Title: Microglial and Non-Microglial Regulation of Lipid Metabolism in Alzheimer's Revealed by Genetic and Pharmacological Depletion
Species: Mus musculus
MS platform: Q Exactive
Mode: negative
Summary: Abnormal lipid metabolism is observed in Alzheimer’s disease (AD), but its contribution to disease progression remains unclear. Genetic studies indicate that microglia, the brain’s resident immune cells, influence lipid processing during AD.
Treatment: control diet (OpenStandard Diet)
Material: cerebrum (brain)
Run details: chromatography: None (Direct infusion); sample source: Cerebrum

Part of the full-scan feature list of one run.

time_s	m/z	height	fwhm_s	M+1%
4	826.514	3.5e4	7	-
4	921.927	2.5e4	5	-
4	904.927	2.4e4	6	-
5	870.926	3.0e4	6	-
5	770.950	2.4e4	6	-
67	654.945	3.0e4	33	-
74	593.448	2.6e4	25	-
83	925.922	3.3e4	27	-
84	775.932	5.3e4	28	-
84	825.929	4.4e4	27	-
84	759.938	3.1e4	27	-
84	758.931	2.6e4	30	-
84	693.443	2.4e4	28	-
86	792.934	4.9e4	31	9
89	858.925	3.6e4	29	-
89	975.919	2.3e4	25	-
90	958.917	3.1e4	28	-
90	725.936	5.4e4	32	-
91	659.944	6.7e4	32	-
91	842.930	3.8e4	30	-
91	875.926	3.6e4	27	-
91	908.921	3.1e4	27	-
91	808.928	2.9e4	27	-
108	642.945	5.2e6	2	5
108	592.948	5.1e6	2	6
108	609.948	5.0e6	2	4
108	559.952	4.9e6	2	-
108	692.941	4.5e6	2	5
108	742.938	4.2e6	2	6
108	659.946	3.8e6	2	8
108	986.836	3.6e6	4	17
108	725.938	3.6e6	2	25
108	775.934	3.4e6	2	18
108	675.941	3.3e6	2	40
108	792.935	3.1e6	2	4
108	825.931	3.0e6	2	13
108	709.942	2.7e6	2	8
108	625.944	2.5e6	2	-
108	576.953	2.5e6	2	-
108	875.927	2.3e6	2	13
108	842.932	2.2e6	2	7
108	858.927	2.2e6	2	36
108	808.931	2.1e6	2	62
108	759.939	2.1e6	2	10
108	626.949	2.0e6	2	-
108	908.923	1.8e6	2	25
108	758.934	1.7e6	2	-
108	925.924	1.7e6	2	20
108	958.919	1.5e6	2	18
108	645.433	1.4e6	2	32
108	892.928	1.4e6	2	7
108	601.407	1.4e6	2	-
108	693.443	1.3e6	2	-
108	643.446	1.3e6	2	-
108	689.460	1.2e6	2	39
108	647.348	1.2e6	2	-
108	593.449	1.2e6	2	-
108	608.952	1.2e6	2	-
108	743.440	1.2e6	2	-
108	575.946	1.2e6	3	-
108	975.920	1.1e6	2	21
108	708.938	1.1e6	2	-
108	610.450	1.1e6	2	-
108	691.944	1.1e6	2	-
108	641.947	1.1e6	2	-
108	733.486	1.1e6	2	37
108	891.924	1.1e6	2	-
108	941.920	1.1e6	2	86
108	560.453	1.0e6	4	-
108	660.447	1.0e6	2	-
108	776.435	1.0e6	2	59
108	841.929	1.0e6	2	-
108	826.433	1.0e6	2	-
108	661.428	1.0e6	2	33
108	991.916	1.0e6	2	59
108	658.948	1.0e6	2	-
108	558.954	1.0e6	3	-
108	952.834	9.9e5	4	16
108	741.941	9.8e5	2	-
108	793.436	9.6e5	2	-
108	791.937	9.5e5	2	-
108	691.374	9.5e5	2	-
108	777.512	9.4e5	2	59
108	726.439	9.3e5	2	96
108	920.845	8.7e5	4	17
108	591.950	8.6e5	2	-
108	617.946	8.5e5	2	-
108	584.950	8.4e5	2	-
108	622.358	8.4e5	2	-
108	710.444	8.0e5	2	-
108	705.455	7.7e5	2	36
108	717.940	7.7e5	2	-
108	667.943	7.6e5	2	-
108	790.937	7.4e5	4	-
108	676.441	7.2e5	2	47
108	876.429	7.1e5	2	-
108	824.935	7.0e5	2	-
108	666.340	6.9e5	2	-
108	821.539	6.9e5	2	-
108	567.949	6.7e5	4	-
108	956.922	6.6e5	2	65
108	634.947	6.6e5	2	-
108	859.428	6.6e5	2	119
108	843.433	6.6e5	2	-
108	735.400	6.5e5	2	-
108	724.943	6.5e5	3	-
108	890.930	6.4e5	3	-
108	909.425	6.4e5	2	69
108	760.440	6.3e5	2	-
108	626.444	6.3e5	2	64
108	926.426	6.3e5	2	-
108	639.321	6.2e5	2	-
108	700.939	6.1e5	2	-
108	856.928	5.9e5	4	70
108	809.432	5.9e5	2	73
108	749.481	5.9e5	2	-
108	959.421	5.9e5	2	-
108	874.929	5.7e5	2	-
108	605.228	5.7e5	2	-
108	990.923	5.7e5	2	-
108	774.937	5.5e5	2	-
108	750.935	5.4e5	2	-
108	800.933	5.4e5	2	-
108	767.937	5.4e5	2	-
108	729.528	5.3e5	2	-
108	684.944	5.2e5	2	-
108	924.926	5.2e5	2	-
108	759.435	5.1e5	2	-
108	577.454	5.1e5	3	-
108	779.426	5.1e5	2	-
108	865.564	5.0e5	2	-
108	773.554	5.0e5	2	-
108	974.917	4.9e5	2	-
108	667.462	4.9e5	2	-
108	685.501	4.8e5	2	-
108	617.301	4.6e5	3	-
108	861.893	4.4e5	2	-
108	893.429	4.4e5	2	-
108	618.405	4.4e5	2	-
108	756.935	4.2e5	4	47
108	850.928	4.1e5	2	-
108	793.507	4.1e5	2	-
108	992.417	4.1e5	2	146
108	892.425	4.0e5	2	-
108	650.941	4.0e5	2	54
108	817.580	4.0e5	2	-
108	942.421	3.9e5	2	74
108	641.318	3.8e5	2	-
108	907.926	3.8e5	2	-
108	659.451	3.8e5	2	-
108	817.933	3.7e5	2	-
108	609.453	3.6e5	2	-
108	674.944	3.6e5	2	48
108	811.896	3.5e5	2	-
108	600.945	3.5e5	2	-
108	828.897	3.4e5	2	-
108	976.422	3.4e5	2	70
108	601.951	3.4e5	2	-
108	920.923	3.3e5	2	-
108	734.940	3.3e5	2	-
108	711.488	3.3e5	2	-
108	909.591	3.3e5	2	136
108	778.900	3.2e5	3	-
108	911.890	3.2e5	2	-
108	669.347	3.2e5	2	-
108	728.903	3.1e5	4	-
108	900.925	3.1e5	2	-
108	883.924	3.1e5	2	-
108	842.431	3.1e5	2	-
108	833.928	3.1e5	2	-
108	619.398	3.0e5	2	-
108	783.931	3.0e5	2	-
108	761.899	3.0e5	3	-
108	994.882	2.9e5	2	-
108	576.447	2.9e5	2	-
108	933.922	2.9e5	2	-
108	641.475	2.8e5	2	-
108	950.922	2.8e5	2	-
108	961.886	2.8e5	2	-
108	742.443	2.7e5	2	-
108	820.931	2.7e5	2	-
108	642.449	2.7e5	2	-
108	878.894	2.6e5	2	-
108	837.533	2.6e5	2	-
108	944.885	2.6e5	2	-
108	751.337	2.5e5	2	-
108	954.925	2.5e5	2	-
108	784.937	2.5e5	2	-
108	867.930	2.5e5	2	-
108	755.514	2.4e5	2	-
108	692.445	2.4e5	2	-
108	807.933	2.4e5	2	-
108	970.939	2.3e5	4	-
108	585.452	2.3e5	2	-
108	618.447	2.3e5	2	-
108	922.919	2.2e5	2	-
108	825.435	2.2e5	2	-
108	792.438	2.2e5	2	-
108	854.932	2.1e5	2	-
108	740.940	2.1e5	4	-
